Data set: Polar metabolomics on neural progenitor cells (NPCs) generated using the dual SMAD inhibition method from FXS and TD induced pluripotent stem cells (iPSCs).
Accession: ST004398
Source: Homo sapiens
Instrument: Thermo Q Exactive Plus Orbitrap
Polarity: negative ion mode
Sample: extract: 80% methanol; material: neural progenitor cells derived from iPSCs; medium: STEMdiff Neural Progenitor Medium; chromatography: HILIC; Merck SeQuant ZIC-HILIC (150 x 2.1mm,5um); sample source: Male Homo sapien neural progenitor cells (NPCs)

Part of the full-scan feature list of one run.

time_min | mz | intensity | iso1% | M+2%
0.11 | 92.024 | 4.1e6 | - | -
0.13 | 114.018 | 1.9e6 | - | -
0.25 | 107.043 | 1.6e6 | - | -
0.28 | 114.018 | 1.4e6 | - | -
0.49 | 83.024 | 1.8e7 | - | -
0.49 | 121.051 | 3.5e6 | - | -
0.49 | 107.043 | 2.8e6 | - | -
0.49 | 93.008 | 2.2e6 | - | -
0.49 | 100.998 | 2.2e6 | - | -
0.49 | 94.003 | 1.7e6 | - | -
0.61 | 121.051 | 2.3e6 | - | -
0.66 | 106.040 | 4.3e7 | - | -
0.68 | 82.040 | 3.1e6 | 4 | -
0.68 | 114.018 | 2.2e6 | - | -
0.68 | 138.066 | 2.0e6 | 6 | -
0.71 | 83.024 | 1.7e7 | - | -
0.71 | 86.023 | 2.4e6 | - | -
0.71 | 94.003 | 1.5e6 | - | -
0.80 | 106.040 | 5.4e7 | 6 | -
0.80 | 133.051 | 3.3e6 | - | -
0.80 | 93.008 | 2.2e6 | - | -
0.80 | 138.066 | 2.0e6 | - | -
0.83 | 83.024 | 1.6e7 | - | -
0.83 | 109.039 | 1.4e7 | - | -
0.83 | 136.050 | 3.9e6 | - | -
0.83 | 81.044 | 3.2e6 | - | -
0.83 | 82.040 | 2.9e6 | - | -
0.95 | 107.035 | 2.1e7 | - | -
0.95 | 121.051 | 3.9e6 | - | -
0.95 | 130.040 | 3.8e6 | - | -
0.97 | 100.998 | 1.2e6 | - | -
0.99 | 83.024 | 1.2e7 | - | -
1.14 | 83.024 | 1.4e7 | - | -
1.14 | 132.055 | 8.6e6 | - | -
1.14 | 91.029 | 6.8e6 | - | -
1.14 | 130.040 | 2.7e6 | - | -
1.14 | 121.051 | 2.7e6 | - | -
1.14 | 133.051 | 2.6e6 | - | -
1.14 | 82.040 | 2.3e6 | - | -
1.14 | 138.066 | 1.5e6 | - | -
1.40 | 83.024 | 1.0e7 | - | -
1.52 | 91.029 | 5.3e6 | - | -
1.52 | 82.040 | 2.0e6 | - | -
1.52 | 138.066 | 1.3e6 | - | -
1.55 | 107.035 | 1.2e7 | - | -
1.57 | 83.024 | 1.1e7 | - | -
1.59 | 107.035 | 9.3e6 | - | -
1.62 | 89.023 | 2.2e6 | - | -
1.67 | 110.035 | 1.5e6 | - | -
1.76 | 106.040 | 3.4e7 | - | -
1.76 | 107.035 | 1.4e7 | - | -
1.76 | 132.055 | 7.7e6 | - | -
1.79 | 130.040 | 2.6e6 | - | -
1.81 | 773.535 | 3.1e6 | 49 | 17
1.86 | 786.530 | 1.8e6 | 49 | -
1.86 | 861.551 | 1.3e6 | 41 | 16
1.86 | 788.545 | 1.3e6 | 40 | -
1.88 | 106.040 | 3.8e7 | - | -
1.91 | 283.264 | 3.2e6 | 20 | 2
1.95 | 83.024 | 1.4e7 | - | -
1.95 | 86.023 | 2.2e6 | - | -
1.95 | 742.540 | 2.1e6 | 48 | 15
1.95 | 256.236 | 1.3e6 | - | -
1.98 | 109.039 | 1.0e7 | - | -
1.98 | 132.055 | 9.5e6 | - | -
1.98 | 311.186 | 3.1e6 | 19 | 2
1.98 | 792.541 | 1.8e6 | 45 | -
1.98 | 227.201 | 1.4e6 | 17 | -
1.98 | 818.556 | 1.3e6 | 52 | -
1.98 | 293.176 | 3.0e6 | 18 | 2
1.98 | 374.245 | 2.6e6 | 20 | 3
2.00 | 309.171 | 2.9e6 | 19 | -
2.02 | 81.044 | 3.3e6 | - | -
2.05 | 846.588 | 1.8e6 | 51 | -
2.07 | 821.575 | 1.9e6 | - | -
2.09 | 136.050 | 3.6e6 | - | -
2.12 | 820.572 | 3.6e6 | - | -
2.12 | 138.066 | 1.7e6 | - | -
2.14 | 157.122 | 3.8e6 | 10 | -
2.17 | 106.040 | 5.0e7 | - | -
2.17 | 109.039 | 1.1e7 | - | -
2.21 | 143.107 | 4.9e6 | 9 | -
2.24 | 83.024 | 8.3e6 | - | -
2.38 | 83.024 | 1.2e7 | - | -
2.38 | 132.055 | 7.5e6 | - | -
2.38 | 136.050 | 2.4e6 | - | -
2.43 | 129.054 | 1.4e7 | 7 | -
2.43 | 297.134 | 1.8e7 | 17 | 2
2.45 | 236.092 | 2.0e6 | 11 | -
2.45 | 115.075 | 1.7e6 | - | -
2.47 | 202.108 | 1.7e6 | - | -
2.50 | 89.023 | 2.2e6 | - | -
2.50 | 135.044 | 1.6e6 | - | -
2.52 | 106.040 | 4.8e7 | - | -
2.52 | 107.035 | 2.0e7 | - | -
2.52 | 130.040 | 4.0e6 | - | -
2.52 | 121.051 | 3.4e6 | - | -
2.52 | 122.035 | 3.4e6 | 5 | 4
2.54 | 91.029 | 8.0e6 | - | -
2.54 | 136.050 | 3.5e6 | - | -
2.54 | 81.044 | 3.2e6 | 4 | -
2.73 | 132.055 | 9.7e6 | - | -
2.73 | 136.050 | 3.0e6 | - | -
2.73 | 91.021 | 2.1e6 | - | -
2.83 | 454.318 | 1.6e6 | 29 | 5
2.85 | 106.040 | 4.8e7 | - | -
2.85 | 83.024 | 1.6e7 | - | -
2.85 | 109.039 | 1.3e7 | - | -
2.85 | 132.055 | 1.0e7 | - | -
2.85 | 136.050 | 3.7e6 | - | -
2.85 | 81.044 | 3.2e6 | 4 | -
2.85 | 86.023 | 2.2e6 | - | -
2.85 | 94.003 | 1.8e6 | - | -
2.85 | 115.039 | 1.3e6 | - | -
3.00 | 106.040 | 3.2e7 | - | -
3.02 | 83.024 | 1.1e7 | - | -
3.02 | 190.053 | 5.1e6 | - | -
3.02 | 81.044 | 2.5e6 | - | -
3.11 | 353.049 | 2.2e6 | 20 | 4
3.19 | 106.040 | 4.7e7 | - | -
3.19 | 83.024 | 1.5e7 | - | -
3.19 | 132.055 | 9.9e6 | - | -
3.33 | 83.024 | 1.5e7 | - | -
3.33 | 109.039 | 1.2e7 | - | -
3.33 | 82.028 | 5.0e6 | - | -
3.33 | 81.044 | 3.5e6 | 4 | -
3.33 | 122.035 | 3.0e6 | - | -
3.33 | 82.040 | 3.0e6 | - | -
3.35 | 94.979 | 3.7e6 | - | -
3.35 | 123.044 | 2.4e6 | - | -
3.42 | 107.035 | 1.8e7 | - | -
3.47 | 132.055 | 1.3e7 | - | -
3.50 | 106.040 | 6.3e7 | - | -
3.50 | 107.035 | 2.5e7 | - | -
3.50 | 83.024 | 1.8e7 | - | -
3.50 | 109.039 | 1.5e7 | - | -
3.50 | 145.051 | 1.2e7 | - | -
3.50 | 92.024 | 5.2e6 | - | -
3.50 | 130.040 | 4.9e6 | - | -
3.50 | 136.050 | 4.6e6 | - | -
3.50 | 121.051 | 4.4e6 | - | -
3.50 | 122.035 | 4.3e6 | - | -
3.50 | 82.040 | 2.7e6 | - | -
3.50 | 110.035 | 2.7e6 | - | -
3.50 | 93.008 | 2.6e6 | - | -
3.50 | 138.066 | 2.2e6 | - | -
3.50 | 89.023 | 2.0e6 | - | -
3.50 | 117.019 | 1.3e6 | - | -
3.59 | 130.040 | 3.4e6 | - | -
3.69 | 83.024 | 1.6e7 | - | -
3.69 | 81.044 | 3.5e6 | - | -
3.69 | 138.066 | 2.1e6 | 6 | -
3.71 | 109.039 | 1.3e7 | - | -
3.71 | 132.055 | 1.2e7 | - | -
3.71 | 91.029 | 9.5e6 | - | -
3.71 | 130.040 | 3.9e6 | - | -
3.71 | 121.051 | 3.8e6 | - | -
3.73 | 168.066 | 1.5e6 | 10 | -
3.85 | 106.040 | 5.2e7 | - | -
3.85 | 130.040 | 4.3e6 | - | -
3.90 | 83.024 | 1.3e7 | - | -
4.00 | 107.035 | 2.0e7 | - | -
4.00 | 132.055 | 1.1e7 | - | -
4.00 | 81.044 | 3.6e6 | 5 | -
4.00 | 82.040 | 3.0e6 | - | -
4.00 | 86.023 | 2.6e6 | - | -
4.00 | 94.003 | 1.7e6 | - | -
4.02 | 89.023 | 2.2e6 | - | -
4.07 | 83.024 | 1.1e7 | - | -
4.07 | 81.044 | 3.0e6 | - | -
4.16 | 86.023 | 1.9e6 | - | -
4.21 | 441.210 | 3.0e6 | - | -
4.21 | 89.023 | 2.1e6 | - | -
4.23 | 83.024 | 1.2e7 | - | -
4.23 | 87.007 | 3.0e6 | - | -
4.26 | 220.101 | 3.7e7 | 10 | 5
4.35 | 110.974 | 8.8e6 | - | -
4.40 | 130.040 | 4.0e6 | - | -
4.42 | 106.040 | 6.0e7 | - | -
4.42 | 218.103 | 4.3e7 | 10 | -
4.42 | 83.024 | 1.5e7 | - | -
4.43 | 437.214 | 2.4e6 | 21 | -
4.61 | 132.055 | 1.5e7 | - | -
4.61 | 198.078 | 2.4e6 | - | -
4.64 | 109.039 | 1.5e7 | - | -
4.64 | 82.028 | 5.0e6 | - | -
4.64 | 121.051 | 4.8e6 | - | -
4.64 | 122.035 | 4.8e6 | 7 | -
4.64 | 163.061 | 4.3e6 | 10 | -
4.64 | 86.023 | 2.4e6 | - | -
4.64 | 114.018 | 2.0e6 | - | -
4.64 | 88.039 | 1.7e6 | - | -
4.66 | 106.040 | 6.6e7 | - | -
4.66 | 107.035 | 2.8e7 | 4 | -
4.66 | 145.051 | 1.3e7 | 8 | 4
4.66 | 91.029 | 1.0e7 | - | -
4.66 | 131.035 | 8.2e6 | 7 | 23
4.66 | 148.050 | 6.2e6 | 7 | -
4.66 | 120.055 | 5.8e6 | - | -
4.66 | 118.040 | 5.8e6 | 7 | -
4.66 | 130.040 | 5.8e6 | 8 | 9
4.66 | 157.051 | 5.5e6 | 9 | -
4.66 | 171.067 | 5.0e6 | - | -
4.66 | 136.050 | 5.0e6 | 7 | -
4.66 | 92.024 | 4.9e6 | - | -
4.66 | 123.055 | 4.6e6 | - | -
4.66 | 133.051 | 4.5e6 | - | -
4.66 | 186.078 | 4.1e6 | 10 | 7
4.66 | 159.067 | 4.0e6 | 8 | -
4.66 | 107.024 | 3.6e6 | - | -
4.66 | 147.066 | 3.6e6 | 7 | 8
4.66 | 124.050 | 3.5e6 | - | -
4.66 | 175.062 | 3.3e6 | 9 | -
4.66 | 162.066 | 3.0e6 | 8 | 14
4.66 | 90.008 | 2.8e6 | - | -
4.66 | 110.035 | 2.7e6 | - | -
4.66 | 93.008 | 2.7e6 | - | -
4.66 | 189.077 | 2.5e6 | - | -
4.66 | 144.056 | 2.4e6 | - | -
4.66 | 172.062 | 2.4e6 | - | -
4.66 | 146.071 | 2.4e6 | 7 | 11
4.66 | 146.035 | 2.3e6 | - | -
4.66 | 121.039 | 2.3e6 | 6 | 15
4.66 | 149.046 | 2.2e6 | - | -
4.66 | 173.046 | 2.2e6 | - | -
4.66 | 187.062 | 2.0e6 | - | -
4.66 | 160.051 | 1.9e6 | - | -
4.66 | 202.073 | 1.9e6 | - | -
4.66 | 161.046 | 1.8e6 | - | -
4.66 | 213.089 | 1.7e6 | - | -
4.66 | 158.046 | 1.7e6 | - | -
4.66 | 119.024 | 1.7e6 | - | -
4.66 | 184.062 | 1.7e6 | - | -
4.66 | 216.088 | 1.6e6 | - | -
4.66 | 116.024 | 1.5e6 | - | -
4.66 | 225.089 | 1.5e6 | 13 | 13
4.66 | 214.073 | 1.5e6 | - | -
4.66 | 210.078 | 1.5e6 | 12 | 11
4.66 | 201.077 | 1.3e6 | - | -
4.66 | 138.030 | 1.3e6 | - | -
4.66 | 117.019 | 1.3e6 | - | -
4.66 | 200.093 | 1.3e6 | - | -
4.66 | 135.055 | 1.3e6 | - | -
4.66 | 161.082 | 1.2e6 | - | -
4.66 | 183.067 | 1.2e6 | - | -
4.66 | 191.057 | 1.2e6 | - | -
4.66 | 188.057 | 1.2e6 | - | -
4.66 | 212.094 | 1.2e6 | - | -
4.66 | 135.030 | 1.2e6 | - | -
4.68 | 130.050 | 3.0e6 | 7 | -
4.71 | 181.050 | 1.4e6 | - | -
4.73 | 124.050 | 3.0e6 | - | -
4.73 | 138.066 | 2.2e6 | - | -
4.73 | 111.019 | 1.8e6 | - | -
4.75 | 81.044 | 4.2e6 | - | -
4.75 | 107.043 | 3.6e6 | 8 | -
4.75 | 82.040 | 2.8e6 | - | -
4.75 | 177.077 | 2.1e6 | 7 | -
4.75 | 190.072 | 2.0e6 | - | -
4.75 | 74.023 | 1.6e6 | - | -
4.80 | 138.066 | 2.3e6 | - | -
4.82 | 164.071 | 1.4e7 | 10 | -
4.90 | 106.040 | 5.0e7 | - | -
4.90 | 109.039 | 1.3e7 | - | -
4.90 | 148.050 | 4.7e6 | - | -
4.90 | 122.035 | 3.5e6 | 7 | 6
4.97 | 89.023 | 1.5e7 | - | -
5.01 | 106.040 | 4.8e7 | - | -
5.01 | 91.029 | 7.6e6 | - | -
5.01 | 123.055 | 3.3e6 | - | -
5.04 | 160.060 | 3.5e6 | 6 | -
5.04 | 90.026 | 3.0e6 | - | -
5.09 | 94.979 | 5.7e6 | - | -
5.09 | 122.035 | 3.5e6 | - | -
5.09 | 123.055 | 2.8e6 | - | -
5.16 | 89.023 | 3.0e8 | 4 | 1
5.16 | 187.041 | 3.2e7 | 7 | 1
5.16 | 186.045 | 7.6e6 | 8 | 28
5.18 | 94.979 | 6.5e6 | - | -
5.18 | 122.035 | 2.2e6 | - | -
5.18 | 288.986 | 1.8e6 | - | -
5.18 | 87.007 | 1.5e6 | - | -
5.20 | 89.023 | 3.2e8 | 3 | -
5.20 | 270.976 | 1.5e6 | - | -
5.23 | 146.045 | 2.8e6 | 5 | -
5.25 | 105.044 | 3.6e6 | - | -
5.27 | 130.086 | 1.3e7 | 6 | -
5.32 | 89.023 | 1.5e8 | - | -
5.32 | 109.039 | 8.1e6 | - | -
5.32 | 123.055 | 2.1e6 | - | -
5.35 | 132.055 | 8.7e6 | - | -
5.35 | 120.055 | 3.2e6 | - | -
5.35 | 107.043 | 1.9e6 | - | -
5.37 | 90.026 | 3.2e6 | - | -
5.39 | 128.034 | 2.4e6 | - | -
5.42 | 217.082 | 4.7e6 | 9 | -
5.42 | 196.072 | 1.2e6 | - | -
5.49 | 455.182 | 7.2e6 | 16 | 2
5.51 | 109.039 | 1.1e7 | - | -
5.51 | 136.050 | 3.4e6 | - | -
5.51 | 105.044 | 3.3e6 | - | -
5.53 | 128.034 | 3.8e7 | 5 | -
5.53 | 132.055 | 8.5e6 | - | -
5.53 | 123.055 | 2.4e6 | - | -
5.56 | 237.086 | 7.4e6 | - | -
5.56 | 122.974 | 3.8e6 | - | -
5.56 | 79.955 | 3.2e6 | - | -
5.56 | 82.028 | 2.5e6 | - | -
5.56 | 147.066 | 2.0e6 | - | -
5.56 | 259.073 | 1.5e6 | 15 | -
5.58 | 89.023 | 3.4e7 | - | -
5.58 | 107.035 | 9.7e6 | - | -
5.58 | 235.076 | 3.1e6 | 10 | 68
5.58 | 93.033 | 2.1e6 | - | -
5.60 | 237.091 | 6.6e8 | 8 | 4
5.60 | 475.190 | 6.6e7 | 19 | 8
5.60 | 128.034 | 4.2e7 | - | -
5.60 | 238.089 | 3.4e6 | - | -
5.63 | 237.101 | 3.2e6 | - | -
5.67 | 130.040 | 1.6e6 | - | -
5.70 | 91.029 | 4.9e6 | - | -
5.72 | 89.023 | 2.3e7 | - | -
5.72 | 132.055 | 9.2e6 | - | -
5.72 | 123.055 | 2.1e6 | - | -
5.74 | 203.082 | 1.4e6 | - | -
5.77 | 122.035 | 3.7e6 | - | -
5.77 | 93.033 | 2.6e6 | - | -
5.77 | 124.050 | 2.4e6 | - | -
5.77 | 148.043 | 1.5e6 | - | -
5.79 | 107.035 | 2.1e7 | - | -
5.79 | 109.039 | 1.2e7 | - | -
5.79 | 132.055 | 1.1e7 | - | -
5.79 | 83.024 | 1.1e7 | 4 | -
5.79 | 91.029 | 7.5e6 | 6 | 3
5.79 | 131.035 | 5.2e6 | 8 | -
5.79 | 148.050 | 4.4e6 | - | -
5.79 | 120.055 | 4.1e6 | 7 | -
5.79 | 82.028 | 4.1e6 | 5 | 10
5.79 | 92.024 | 3.9e6 | 5 | -
5.79 | 105.044 | 3.9e6 | 7 | -
5.79 | 130.040 | 3.7e6 | - | -
5.79 | 136.050 | 3.6e6 | - | -
5.79 | 107.024 | 2.6e6 | 6 | -
5.79 | 82.040 | 2.2e6 | - | -
5.79 | 95.024 | 1.8e6 | - | -
5.79 | 86.023 | 1.8e6 | - | -
5.79 | 138.066 | 1.8e6 | - | -
5.79 | 198.078 | 1.7e6 | 11 | -
5.79 | 111.055 | 1.7e6 | - | -
5.82 | 497.172 | 4.8e6 | 19 | 8
5.82 | 121.051 | 3.7e6 | - | -
5.82 | 175.062 | 2.4e6 | 8 | -
5.82 | 147.066 | 2.3e6 | 7 | 9
5.82 | 90.008 | 1.8e6 | - | -
5.82 | 187.062 | 1.6e6 | - | -
5.82 | 429.118 | 1.4e6 | 15 | 4
5.84 | 106.040 | 3.9e7 | - | -
5.84 | 133.051 | 3.1e6 | - | -
5.84 | 189.077 | 1.8e6 | 8 | -
5.84 | 144.029 | 1.3e6 | - | -
5.84 | 411.057 | 1.6e6 | - | -
5.91 | 146.045 | 2.7e7 | 5 | -
5.91 | 81.044 | 3.2e6 | - | -
5.91 | 116.034 | 2.6e6 | - | -
5.91 | 98.023 | 2.1e6 | - | -
5.93 | 89.023 | 1.7e7 | - | -
5.93 | 91.029 | 5.8e6 | - | -
5.93 | 74.023 | 1.7e6 | - | -
5.98 | 124.990 | 1.4e6 | - | -
6.00 | 123.044 | 2.4e6 | - | -
6.03 | 91.029 | 7.2e6 | - | -
6.19 | 106.040 | 4.0e7 | - | -
6.19 | 94.003 | 1.4e6 | - | -
6.36 | 107.035 | 1.6e7 | - | -
6.36 | 132.055 | 8.2e6 | - | -
6.36 | 191.019 | 3.2e6 | 7 | -
6.36 | 129.018 | 3.0e6 | 7 | -
6.43 | 116.070 | 9.2e6 | 6 | -
6.60 | 89.023 | 1.2e7 | - | -
6.60 | 158.045 | 3.2e6 | 8 | -
6.62 | 94.979 | 8.1e6 | - | -
6.62 | 76.969 | 1.3e6 | - | -
6.67 | 114.055 | 2.5e7 | 6 | -
6.69 | 106.040 | 3.1e7 | - | -
6.69 | 91.029 | 5.2e6 | - | -
6.69 | 105.044 | 3.0e6 | - | -
6.72 | 109.039 | 9.0e6 | - | -
6.76 | 180.066 | 1.7e7 | 10 | -
6.76 | 383.123 | 2.9e6 | 19 | 3
6.76 | 202.048 | 2.0e6 | 10 | -
6.77 | 354.032 | 1.8e6 | 13 | 7
6.79 | 89.023 | 1.0e7 | - | -
6.83 | 91.029 | 3.9e6 | - | -
6.91 | 170.996 | 1.6e6 | - | -
6.93 | 172.957 | 2.1e6 | - | -
7.05 | 91.029 | 5.2e6 | - | -
7.14 | 91.029 | 5.3e6 | - | -
7.14 | 367.105 | 2.6e6 | - | -
7.14 | 111.019 | 1.8e6 | - | -
7.15 | 323.079 | 3.5e6 | 12 | 2
